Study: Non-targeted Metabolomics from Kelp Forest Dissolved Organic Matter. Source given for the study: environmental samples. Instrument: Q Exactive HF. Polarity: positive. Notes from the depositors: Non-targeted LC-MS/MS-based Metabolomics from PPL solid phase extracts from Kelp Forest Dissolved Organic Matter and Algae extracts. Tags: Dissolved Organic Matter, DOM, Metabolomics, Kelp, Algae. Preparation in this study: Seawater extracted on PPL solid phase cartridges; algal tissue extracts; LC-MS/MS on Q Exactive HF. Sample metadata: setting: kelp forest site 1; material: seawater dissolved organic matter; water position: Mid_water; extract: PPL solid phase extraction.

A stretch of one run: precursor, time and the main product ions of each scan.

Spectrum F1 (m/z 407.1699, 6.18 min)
major [over 10%]: 407.175, 74.097, 269.117, 227.107, 329.139, 159.081, 255.102, 241.122, 297.113, 283.134, 315.124, 287.128, 301.144, 213.092, 199.112, 273.113, 215.107, 173.096, 157.101, 347.150, 185.096, 93.070, 255.138, 197.097, 169.102, 175.076, 231.103, 201.091.

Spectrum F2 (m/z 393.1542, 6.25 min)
major [over 10%]: 393.152, 227.107, 241.122, 213.092, 199.112, 273.112, 255.101, 287.128, 269.116, 215.107, 185.096, 315.122, 119.086, 333.132, 135.081, 201.091, 187.111, 241.086, 231.101, 74.097, 301.141, 297.112, 159.080, 259.132, 245.117, 157.101, 173.096, 171.080.

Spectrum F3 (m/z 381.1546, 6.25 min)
major [over 10%]: 381.151, 243.102, 201.091, 215.107, 173.096, 261.113, 229.122, 229.085, 303.123, 257.117, 187.112, 289.108, 157.101, 271.097, 135.080, 74.097, 275.128, 159.081, 83.050, 247.096, 321.135, 199.112, 243.138, 189.091, 175.076, 205.085, 303.160, 201.126.

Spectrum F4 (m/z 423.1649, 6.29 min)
major [over 10%]: 423.163, 74.097, 285.112, 257.117, 243.102, 345.130, 215.107, 225.091, 197.097, 173.097, 331.117, 303.122, 229.085, 271.097, 159.080, 201.091, 299.128, 199.111, 313.105, 157.101, 239.106, 189.091, 271.132, 213.090, 227.106, 133.101, 171.080, 169.101.

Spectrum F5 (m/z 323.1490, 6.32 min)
major [over 10%]: 203.106, 217.122, 189.091, 245.117, 231.101, 203.071, 263.128, 161.096, 175.075, 175.112, 323.148, 157.101, 217.086, 185.096, 133.102, 173.096, 213.091, 171.117, 291.122, 199.112, 249.112, 159.117, 119.086, 159.081, 263.092, 231.064, 109.065, 145.101.

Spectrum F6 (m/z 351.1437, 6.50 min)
major [over 10%]: 351.142, 231.101, 185.096, 213.092, 273.112, 203.106, 245.117, 217.123, 217.086, 227.107, 189.091, 291.124, 273.148, 145.101, 157.101, 173.096, 175.075, 187.112, 259.097, 241.086, 159.117, 187.039, 143.086, 199.076, 119.086, 161.096, 213.127, 185.133.

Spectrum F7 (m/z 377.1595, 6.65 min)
major [over 10%]: 377.158, 257.117, 299.128, 271.132, 229.122, 211.112, 239.106, 317.138, 285.112, 243.101, 253.122, 157.101, 197.096, 215.107, 159.080, 183.117, 225.127, 243.137, 173.096, 201.091, 169.102, 257.081, 187.112, 225.092, 119.086, 213.092, 199.112, 331.153.

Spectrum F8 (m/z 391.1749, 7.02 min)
major [over 10%]: 391.179, 313.144, 211.112, 331.154, 74.097, 271.133, 225.127, 253.123, 239.107, 285.150, 299.128, 257.117, 215.107, 243.137, 199.112, 197.096, 243.102, 229.121, 267.138, 169.101, 157.102, 225.091, 171.117, 185.096, 173.096, 201.091, 81.070, 119.086.

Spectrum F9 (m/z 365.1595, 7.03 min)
major [over 10%]: 365.156, 245.117, 213.091, 227.106, 259.133, 287.128, 273.112, 185.096, 199.113, 157.101, 231.102, 203.106, 171.117, 173.097, 255.102, 189.091, 119.086, 241.122, 217.122, 213.127, 305.139, 159.117, 135.080, 231.138, 107.086, 187.112, 175.075, 287.164.

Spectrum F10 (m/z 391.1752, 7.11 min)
major [over 10%]: 391.179, 313.143, 253.122, 331.154, 239.108, 299.127, 211.112, 285.148, 271.132, 243.136, 197.097, 257.117, 157.101, 215.107, 243.105, 229.122, 225.128, 74.097, 107.086, 201.091, 359.152, 271.096, 169.101, 225.092, 267.138, 145.101, 119.086, 109.065.

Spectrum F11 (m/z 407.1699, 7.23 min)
major [over 10%]: 407.166, 227.108, 241.122, 74.097, 269.117, 329.138, 213.092, 245.117, 283.133, 287.128, 109.065, 241.086, 145.101, 255.101, 183.116, 315.123, 301.144, 199.112, 255.137, 171.116, 169.101, 223.111, 119.086, 95.049, 189.091, 159.080, 135.080, 375.142.

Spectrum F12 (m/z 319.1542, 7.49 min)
major [over 10%]: 319.152, 259.132, 199.112, 213.128, 171.117, 185.096, 241.122, 157.101, 231.138, 185.132, 227.107, 245.117, 213.091, 231.101, 217.122, 119.086, 199.076, 287.127, 259.096, 203.107, 171.081, 145.101, 143.085, 161.096, 301.143, 245.154, 131.086, 187.112.

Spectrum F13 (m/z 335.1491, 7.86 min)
major [over 10%]: 335.147, 215.107, 201.091, 187.112, 229.123, 173.096, 275.128, 201.127, 157.101, 243.102, 229.158, 145.101, 257.152, 215.142, 243.139, 303.123, 257.119, 159.117, 171.117, 285.148, 159.081, 121.101, 275.164, 183.117, 169.101, 197.096, 303.160, 105.070.

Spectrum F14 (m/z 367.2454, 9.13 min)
major [over 10%]: 367.245, 187.112, 215.106, 74.097, 107.086, 173.096, 95.086, 145.101, 133.101, 157.101, 159.117, 93.070, 119.086, 135.080, 147.117, 159.080, 121.101, 201.127, 149.096, 279.137, 105.070, 161.096, 69.070, 211.111, 199.112, 173.133, 171.117, 257.118.

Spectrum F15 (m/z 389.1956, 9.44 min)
major [over 10%]: 389.194, 81.071, 217.747, 297.149, 107.086, 329.174, 357.169, 119.086, 269.154, 95.086, 283.170, 199.112, 171.117, 93.071, 269.117, 121.102, 227.106, 173.096, 209.132, 241.123, 185.096, 187.112, 74.097, 105.070, 237.129, 145.101, 223.112, 183.118.

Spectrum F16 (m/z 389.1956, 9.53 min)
major [over 10%]: 389.192, 159.117, 297.149, 357.168, 81.070, 269.154, 107.086, 121.101, 157.102, 241.122, 95.086, 93.070, 159.081, 145.101, 119.086, 311.162, 255.138, 197.132, 135.080, 133.101, 161.096, 209.132, 315.158, 149.096, 227.106, 109.065, 171.116, 121.065.

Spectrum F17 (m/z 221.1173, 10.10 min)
major [over 10%]: 179.107, 165.055, 221.116, 161.096, 57.071, 137.060, 175.112, 147.117, 133.101, 161.133, 119.086, 71.050, 203.107, 206.109, 105.070, 95.086. minor [up to 10%]: 81.070, 216.800, 107.085, 109.101, 151.111, 147.079, 193.122, 69.070, 121.101, 91.057, 67.054, 137.096.

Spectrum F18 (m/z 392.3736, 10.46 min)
major [over 10%]: 74.097, 57.071. minor [up to 10%]: 303.318, 236.970, 83.086, 272.955, 164.031.

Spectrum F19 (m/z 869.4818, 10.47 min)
major [over 10%]: 869.483, 155.068, 111.042. minor [up to 10%]: 171.063, 199.095, 243.122, 331.174, 127.037, 435.221, 287.149, 419.228, 227.126, 74.097, 347.166, 83.011, 271.154, 315.178, 375.204, 68.002, 141.053, 139.074, 122.058, 139.040, 215.090, 114.011, 471.747.

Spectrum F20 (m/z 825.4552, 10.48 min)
major [over 10%]: 825.456, 199.094, 127.037, 111.042, 171.063. minor [up to 10%]: 287.146, 155.068, 215.090, 375.200, 74.097, 391.198, 243.121, 271.152, 83.011, 156.076, 303.143, 227.126, 139.074, 331.172, 259.115, 185.079, 303.330, 183.100, 141.052, 347.167, 112.050, 161.097, 257.135.

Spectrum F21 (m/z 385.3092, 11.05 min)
major [over 10%]: 74.097, 217.133. minor [up to 10%]: 57.071, 217.160, 303.332, 95.086, 300.962, 162.912, 197.211, 55.055, 71.084.

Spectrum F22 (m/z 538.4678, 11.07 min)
major [over 10%]: 74.097, 217.115, 57.071. minor [up to 10%]: 303.328, 220.170, 298.996.

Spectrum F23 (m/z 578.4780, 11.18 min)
major [over 10%]: 74.097, 216.803, 57.071. minor [up to 10%]: 303.337, 362.705, 322.095, 212.148, 392.350, 293.689, 303.304.

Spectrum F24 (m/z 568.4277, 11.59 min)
major [over 10%]: 74.097, 57.071. minor [up to 10%]: 303.326, 217.263, 89.060, 448.079, 119.010, 85.102.

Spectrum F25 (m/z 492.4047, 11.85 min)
major [over 10%]: 74.097. minor [up to 10%]: 57.071, 270.244, 193.239, 385.175, 444.720.

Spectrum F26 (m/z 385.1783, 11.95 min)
major [over 10%]: 385.179, 303.321. minor [up to 10%]: 74.097, 254.109.

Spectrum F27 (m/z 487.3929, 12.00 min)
major [over 10%]: 74.097, 303.320, 57.070. minor [up to 10%]: 441.483.

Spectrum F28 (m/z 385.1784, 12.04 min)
major [over 10%]: 385.178, 74.097. minor [up to 10%]: 303.319, 297.892, 356.788.

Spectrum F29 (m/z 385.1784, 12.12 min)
major [over 10%]: 385.179. minor [up to 10%]: 74.097, 108.095.

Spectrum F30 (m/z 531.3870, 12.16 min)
major [over 10%]: 531.388, 218.617, 218.642. minor [up to 10%]: 105.604, 74.097, 231.334, 171.344, 198.918, 105.368, 59.612, 102.740.

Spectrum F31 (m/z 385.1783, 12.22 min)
major [over 10%]: 385.179, 219.046. minor [up to 10%]: 357.145, 58.008, 83.103, 74.932.

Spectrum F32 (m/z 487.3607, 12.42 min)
major [over 10%]: 487.362, 74.097. minor [up to 10%]: 303.324, 464.963, 259.311.

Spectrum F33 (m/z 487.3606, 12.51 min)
major [over 10%]: 487.361, 74.097. minor [up to 10%]: 115.975, 161.882, 141.819, 79.937.

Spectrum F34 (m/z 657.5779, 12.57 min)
major [over 10%]: 74.097, 90.056, 57.071. minor [up to 10%]: 326.269, 303.341, 610.341, 202.220.

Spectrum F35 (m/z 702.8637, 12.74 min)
major [over 10%]: 226.952, 90.977, 158.964, 217.243. minor [up to 10%]: 303.334, 74.097, 362.926, 459.961.

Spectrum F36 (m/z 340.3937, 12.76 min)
major [over 10%]: 340.394, 60.081. minor [up to 10%]: 57.070, 303.321, 74.097, 214.219, 335.150.

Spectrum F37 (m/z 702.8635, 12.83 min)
major [over 10%]: 226.952, 90.977, 158.964, 216.812, 216.839, 303.328. minor [up to 10%]: 74.097, 139.925, 543.364, 315.045, 683.620, 556.695.

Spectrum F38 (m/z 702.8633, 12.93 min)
major [over 10%]: 226.952, 90.977, 158.964. minor [up to 10%]: 303.335, 362.927, 176.095, 164.850, 186.882, 71.876, 165.012.

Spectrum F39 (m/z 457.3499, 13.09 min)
major [over 10%]: 457.352, 220.250. minor [up to 10%]: 220.273, 243.083, 74.097.

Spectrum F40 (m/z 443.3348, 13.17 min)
major [over 10%]: 443.335, 217.238, 74.097. minor [up to 10%]: 303.341.

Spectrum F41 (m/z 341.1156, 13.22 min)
major [over 10%]: 341.115. minor [up to 10%]: 167.187, 166.941, 303.680, 178.012.

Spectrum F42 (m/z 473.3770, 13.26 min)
major [over 10%]: 74.097. minor [up to 10%]: 448.234, 82.006.

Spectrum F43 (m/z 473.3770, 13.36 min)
major [over 10%]: 74.097, 339.220, 320.982.

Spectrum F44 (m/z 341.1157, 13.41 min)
major [over 10%]: 341.116. minor [up to 10%]: 52.943, 66.062.

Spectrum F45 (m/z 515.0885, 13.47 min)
major [over 10%]: 311.126, 142.939, 216.986, 90.977. minor [up to 10%]: 379.111, 303.335, 352.156, 158.964, 465.127, 53.004, 261.135.

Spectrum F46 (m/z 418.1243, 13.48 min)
major [over 10%]: 311.126, 142.939, 218.209, 129.988, 62.982. minor [up to 10%]: 303.329, 74.097, 361.442, 352.147, 275.214, 279.872, 169.214.

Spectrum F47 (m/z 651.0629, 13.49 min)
major [over 10%]: 311.126, 379.113, 142.939, 90.977. minor [up to 10%]: 158.964, 447.105, 311.085, 226.951, 74.097, 320.741, 306.704, 373.253, 222.895, 64.979, 71.967.

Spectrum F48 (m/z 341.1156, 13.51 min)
major [over 10%]: 341.116. minor [up to 10%]: 67.059, 170.127, 73.961.

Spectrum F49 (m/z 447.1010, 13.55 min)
major [over 10%]: 311.126, 142.939, 217.060. minor [up to 10%]: 90.977, 352.151, 303.318, 196.775, 333.987, 390.033, 311.159.

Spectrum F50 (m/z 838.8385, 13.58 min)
major [over 10%]: 226.952, 90.977, 158.964, 217.909, 362.927. minor [up to 10%]: 74.097, 430.912, 294.939, 789.055, 303.339, 187.108, 155.841, 138.850.

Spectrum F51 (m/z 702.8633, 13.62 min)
major [over 10%]: 226.952, 90.977, 158.964. minor [up to 10%]: 362.925, 226.926, 294.937, 369.836, 89.060, 590.527, 634.110, 119.052, 427.070, 122.006, 74.097.
